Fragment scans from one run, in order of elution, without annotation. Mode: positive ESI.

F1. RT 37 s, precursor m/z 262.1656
Peak: 262.164, Intensity: 100 | Peak: 246.129, Intensity: 19 | Peak: 238.919, Intensity: 10 | Peak: 203.092, Intensity: 16 | Peak: 195.018, Intensity: 8 | Peak: 185.084, Intensity: 12 | Peak: 170.992, Intensity: 9 | Peak: 145.055, Intensity: 18 | Peak: 128.993, Intensity: 11 | Peak: 85.030, Intensity: 16

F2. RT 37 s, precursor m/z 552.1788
Peak: 330.025, Intensity: 7 | Peak: 290.061, Intensity: 6 | Peak: 284.100, Intensity: 52 | Peak: 182.093, Intensity: 5 | Peak: 163.054, Intensity: 5 | Peak: 154.067, Intensity: 6 | Peak: 153.060, Intensity: 13 | Peak: 152.057, Intensity: 100 | Peak: 137.048, Intensity: 32 | Peak: 115.963, Intensity: 6

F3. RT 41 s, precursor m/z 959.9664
Peak: 959.971, Intensity: 100 | Peak: 922.002, Intensity: 24 | Peak: 876.818, Intensity: 22 | Peak: 736.974, Intensity: 11 | Peak: 729.908, Intensity: 12 | Peak: 675.075, Intensity: 12 | Peak: 602.351, Intensity: 12 | Peak: 569.040, Intensity: 17 | Peak: 521.868, Intensity: 11 | Peak: 245.067, Intensity: 15

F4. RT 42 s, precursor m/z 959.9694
Peak: 959.968, Intensity: 100 | Peak: 958.019, Intensity: 14 | Peak: 921.998, Intensity: 13 | Peak: 903.014, Intensity: 10 | Peak: 844.087, Intensity: 11 | Peak: 628.749, Intensity: 13 | Peak: 565.960, Intensity: 13 | Peak: 328.171, Intensity: 11 | Peak: 254.097, Intensity: 11 | Peak: 188.069, Intensity: 11

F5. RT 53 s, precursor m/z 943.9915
Peak: 943.983, Intensity: 100 | Peak: 855.994, Intensity: 12 | Peak: 852.212, Intensity: 14 | Peak: 758.285, Intensity: 12 | Peak: 608.955, Intensity: 13 | Peak: 590.893, Intensity: 13 | Peak: 559.880, Intensity: 11 | Peak: 546.826, Intensity: 11 | Peak: 432.443, Intensity: 13 | Peak: 166.071, Intensity: 11

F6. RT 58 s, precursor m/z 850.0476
Peak: 850.052, Intensity: 35 | Peak: 809.005, Intensity: 21 | Peak: 808.003, Intensity: 100 | Peak: 675.979, Intensity: 8 | Peak: 576.842, Intensity: 8 | Peak: 563.975, Intensity: 12 | Peak: 541.981, Intensity: 9 | Peak: 500.999, Intensity: 8 | Peak: 400.868, Intensity: 8 | Peak: 288.934, Intensity: 9

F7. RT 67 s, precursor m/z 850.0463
Peak: 850.050, Intensity: 21 | Peak: 809.010, Intensity: 41 | Peak: 808.007, Intensity: 100 | Peak: 455.960, Intensity: 16 | Peak: 334.906, Intensity: 13 | Peak: 254.974, Intensity: 12 | Peak: 243.031, Intensity: 18 | Peak: 194.986, Intensity: 13 | Peak: 192.011, Intensity: 14 | Peak: 162.968, Intensity: 15

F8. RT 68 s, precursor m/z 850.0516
Peak: 850.040, Intensity: 32 | Peak: 808.989, Intensity: 10 | Peak: 808.007, Intensity: 100 | Peak: 675.989, Intensity: 16 | Peak: 567.945, Intensity: 9 | Peak: 527.357, Intensity: 9 | Peak: 451.954, Intensity: 19 | Peak: 431.941, Intensity: 13 | Peak: 343.999, Intensity: 10 | Peak: 135.003, Intensity: 9

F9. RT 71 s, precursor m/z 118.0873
Peak: 118.087, Intensity: 100 | Peak: 118.054, Intensity: 15 | Peak: 117.958, Intensity: 10

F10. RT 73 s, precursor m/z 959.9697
Peak: 959.965, Intensity: 100 | Peak: 958.001, Intensity: 16 | Peak: 832.946, Intensity: 12 | Peak: 782.835, Intensity: 13 | Peak: 723.958, Intensity: 13 | Peak: 698.040, Intensity: 15 | Peak: 514.087, Intensity: 15 | Peak: 490.996, Intensity: 13 | Peak: 451.492, Intensity: 12 | Peak: 384.459, Intensity: 12

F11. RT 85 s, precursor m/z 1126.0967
Peak: 998.884, Intensity: 4 | Peak: 923.024, Intensity: 6 | Peak: 922.013, Intensity: 25 | Peak: 227.074, Intensity: 5 | Peak: 206.101, Intensity: 9 | Peak: 205.099, Intensity: 100 | Peak: 203.058, Intensity: 5 | Peak: 189.076, Intensity: 12 | Peak: 188.071, Intensity: 53 | Peak: 146.060, Intensity: 5

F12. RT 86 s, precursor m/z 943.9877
Peak: 943.995, Intensity: 100 | Peak: 779.023, Intensity: 7 | Peak: 745.949, Intensity: 7 | Peak: 730.931, Intensity: 7 | Peak: 670.501, Intensity: 7 | Peak: 665.446, Intensity: 7 | Peak: 594.998, Intensity: 7 | Peak: 582.870, Intensity: 11 | Peak: 388.917, Intensity: 8 | Peak: 378.918, Intensity: 10

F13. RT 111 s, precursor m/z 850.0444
Peak: 850.057, Intensity: 50 | Peak: 808.996, Intensity: 19 | Peak: 807.998, Intensity: 100 | Peak: 683.883, Intensity: 13 | Peak: 650.393, Intensity: 9 | Peak: 563.978, Intensity: 15 | Peak: 467.970, Intensity: 14 | Peak: 346.405, Intensity: 11 | Peak: 225.921, Intensity: 9 | Peak: 185.949, Intensity: 11

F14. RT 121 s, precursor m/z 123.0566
Peak: 123.057, Intensity: 100 | Peak: 91.822, Intensity: 14

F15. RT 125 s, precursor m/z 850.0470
Peak: 850.052, Intensity: 69 | Peak: 809.028, Intensity: 17 | Peak: 808.989, Intensity: 17 | Peak: 807.995, Intensity: 100 | Peak: 734.485, Intensity: 15 | Peak: 732.491, Intensity: 13 | Peak: 635.987, Intensity: 15 | Peak: 625.377, Intensity: 14 | Peak: 232.918, Intensity: 13 | Peak: 149.064, Intensity: 13

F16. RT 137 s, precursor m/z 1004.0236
Peak: 946.018, Intensity: 8 | Peak: 945.014, Intensity: 15 | Peak: 944.974, Intensity: 14 | Peak: 943.985, Intensity: 100 | Peak: 940.533, Intensity: 6 | Peak: 902.016, Intensity: 8 | Peak: 703.927, Intensity: 7 | Peak: 684.873, Intensity: 7 | Peak: 505.537, Intensity: 10 | Peak: 320.070, Intensity: 8

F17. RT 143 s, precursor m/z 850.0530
Peak: 850.053, Intensity: 38 | Peak: 809.021, Intensity: 13 | Peak: 807.997, Intensity: 100 | Peak: 721.906, Intensity: 8 | Peak: 607.332, Intensity: 8 | Peak: 563.980, Intensity: 14 | Peak: 451.963, Intensity: 9 | Peak: 348.962, Intensity: 10 | Peak: 317.000, Intensity: 10 | Peak: 245.937, Intensity: 16

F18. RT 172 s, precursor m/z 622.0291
Peak: 622.028, Intensity: 100 | Peak: 558.003, Intensity: 6 | Peak: 540.012, Intensity: 13 | Peak: 477.982, Intensity: 7 | Peak: 475.987, Intensity: 5 | Peak: 393.972, Intensity: 6 | Peak: 287.945, Intensity: 5 | Peak: 285.932, Intensity: 6 | Peak: 268.927, Intensity: 8 | Peak: 245.926, Intensity: 5

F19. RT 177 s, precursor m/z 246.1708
Peak: 246.169, Intensity: 100 | Peak: 238.854, Intensity: 3 | Peak: 238.123, Intensity: 5 | Peak: 224.117, Intensity: 4 | Peak: 209.077, Intensity: 3 | Peak: 187.093, Intensity: 15 | Peak: 131.002, Intensity: 3 | Peak: 85.029, Intensity: 18 | Peak: 85.008, Intensity: 4 | Peak: 81.035, Intensity: 4

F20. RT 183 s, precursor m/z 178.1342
Peak: 178.133, Intensity: 100 | Peak: 169.086, Intensity: 9 | Peak: 168.144, Intensity: 8 | Peak: 155.109, Intensity: 11 | Peak: 149.109, Intensity: 7 | Peak: 149.010, Intensity: 8 | Peak: 133.065, Intensity: 7 | Peak: 120.980, Intensity: 8 | Peak: 105.071, Intensity: 7 | Peak: 78.997, Intensity: 8

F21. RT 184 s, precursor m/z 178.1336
Peak: 178.135, Intensity: 100 | Peak: 174.987, Intensity: 12 | Peak: 167.027, Intensity: 11 | Peak: 150.016, Intensity: 7 | Peak: 149.015, Intensity: 8 | Peak: 135.035, Intensity: 11 | Peak: 118.016, Intensity: 8 | Peak: 101.061, Intensity: 10

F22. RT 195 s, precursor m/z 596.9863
Peak: 596.987, Intensity: 100 | Peak: 593.523, Intensity: 13 | Peak: 591.287, Intensity: 14 | Peak: 539.623, Intensity: 15 | Peak: 525.595, Intensity: 15 | Peak: 518.715, Intensity: 13 | Peak: 268.172, Intensity: 14 | Peak: 187.145, Intensity: 34 | Peak: 143.117, Intensity: 14 | Peak: 129.103, Intensity: 14

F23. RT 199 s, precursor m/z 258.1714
Peak: 258.168, Intensity: 100 | Peak: 246.997, Intensity: 16 | Peak: 209.041, Intensity: 19 | Peak: 199.101, Intensity: 34 | Peak: 193.006, Intensity: 14 | Peak: 143.089, Intensity: 14 | Peak: 131.004, Intensity: 21 | Peak: 121.161, Intensity: 23 | Peak: 116.073, Intensity: 17 | Peak: 85.027, Intensity: 19

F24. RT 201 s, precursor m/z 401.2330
Peak: 401.233, Intensity: 100 | Peak: 398.868, Intensity: 19 | Peak: 375.708, Intensity: 16 | Peak: 373.867, Intensity: 20 | Peak: 371.773, Intensity: 17 | Peak: 201.121, Intensity: 15 | Peak: 129.100, Intensity: 17 | Peak: 116.074, Intensity: 22 | Peak: 114.058, Intensity: 16 | Peak: 86.100, Intensity: 24

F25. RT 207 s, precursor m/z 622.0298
Peak: 622.028, Intensity: 100 | Peak: 541.007, Intensity: 5 | Peak: 477.997, Intensity: 4 | Peak: 463.378, Intensity: 4 | Peak: 411.181, Intensity: 4 | Peak: 393.968, Intensity: 10 | Peak: 351.954, Intensity: 4 | Peak: 290.931, Intensity: 4 | Peak: 246.925, Intensity: 5 | Peak: 213.122, Intensity: 6

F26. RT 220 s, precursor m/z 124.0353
Peak: 124.038, Intensity: 100 | Peak: 115.971, Intensity: 81 | Peak: 96.047, Intensity: 40

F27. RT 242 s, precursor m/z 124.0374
Peak: 80.050, Intensity: 100

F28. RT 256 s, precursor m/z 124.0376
Peak: 124.040, Intensity: 100 | Peak: 96.044, Intensity: 15 | Peak: 78.033, Intensity: 18

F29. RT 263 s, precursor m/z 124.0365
Peak: 124.039, Intensity: 100 | Peak: 84.960, Intensity: 22 | Peak: 80.049, Intensity: 25

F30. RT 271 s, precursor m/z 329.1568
Peak: 329.158, Intensity: 100 | Peak: 284.009, Intensity: 14 | Peak: 253.052, Intensity: 7 | Peak: 242.223, Intensity: 7 | Peak: 221.160, Intensity: 9 | Peak: 215.074, Intensity: 7 | Peak: 191.182, Intensity: 6 | Peak: 165.975, Intensity: 6 | Peak: 140.064, Intensity: 6 | Peak: 86.098, Intensity: 7

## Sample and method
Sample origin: Mus musculus
MS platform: maXis
Material: placenta
Treatment: saline control
Dataset: CalTech murine model autism study
